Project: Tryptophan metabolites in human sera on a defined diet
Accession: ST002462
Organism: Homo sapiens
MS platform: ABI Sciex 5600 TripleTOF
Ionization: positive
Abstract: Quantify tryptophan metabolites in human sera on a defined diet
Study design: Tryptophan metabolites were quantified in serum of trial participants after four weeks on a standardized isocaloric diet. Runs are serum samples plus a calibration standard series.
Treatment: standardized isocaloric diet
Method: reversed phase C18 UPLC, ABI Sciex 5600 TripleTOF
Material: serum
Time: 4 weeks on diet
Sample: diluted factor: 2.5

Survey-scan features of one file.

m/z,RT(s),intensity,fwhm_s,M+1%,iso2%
221.179,12,3.6e2,16,-,-
167.091,12,2.2e2,9,-,-
175.132,12,1.9e2,7,-,-
114.068,12,1.2e2,11,-,-
122.976,23,1.2e2,32,-,-
68.998,23,7.2e1,18,-,-
175.995,25,3.7e2,14,-,-
384.349,25,2.8e2,25,-,-
128.078,25,2.2e2,21,-,-
351.350,25,2.2e2,9,-,-
195.969,25,2.2e2,16,-,-
223.089,25,2.2e2,16,-,-
381.326,25,2.1e2,30,-,-
187.980,25,2.0e2,14,-,-
185.980,25,1.9e2,16,-,-
157.113,25,1.7e2,9,-,-
155.987,25,1.7e2,7,-,-
197.929,25,1.6e2,11,-,-
144.975,25,1.6e2,14,-,-
121.040,25,1.3e2,14,-,-
152.083,25,1.3e2,25,-,-
154.100,25,1.3e2,21,-,-
217.026,25,1.2e2,16,-,-
156.117,25,1.1e2,21,-,-
327.119,25,1.0e2,14,-,-
230.916,25,8.4e1,18,-,-
86.103,25,8.1e1,16,-,-
138.001,25,7.6e1,28,-,-
125.981,25,7.2e1,18,-,-
160.075,25,7.0e1,28,-,-
223.930,28,1.2e2,16,-,-
179.003,28,1.2e2,21,-,-
218.953,28,1.1e2,23,-,-
171.166,28,8.7e1,14,-,-
265.896,28,7.5e1,16,-,-
225.283,30,5.3e2,23,-,-
234.010,30,2.1e2,25,-,-
215.997,30,1.6e2,16,-,-
139.054,30,1.4e2,11,-,-
445.176,30,1.4e2,12,-,-
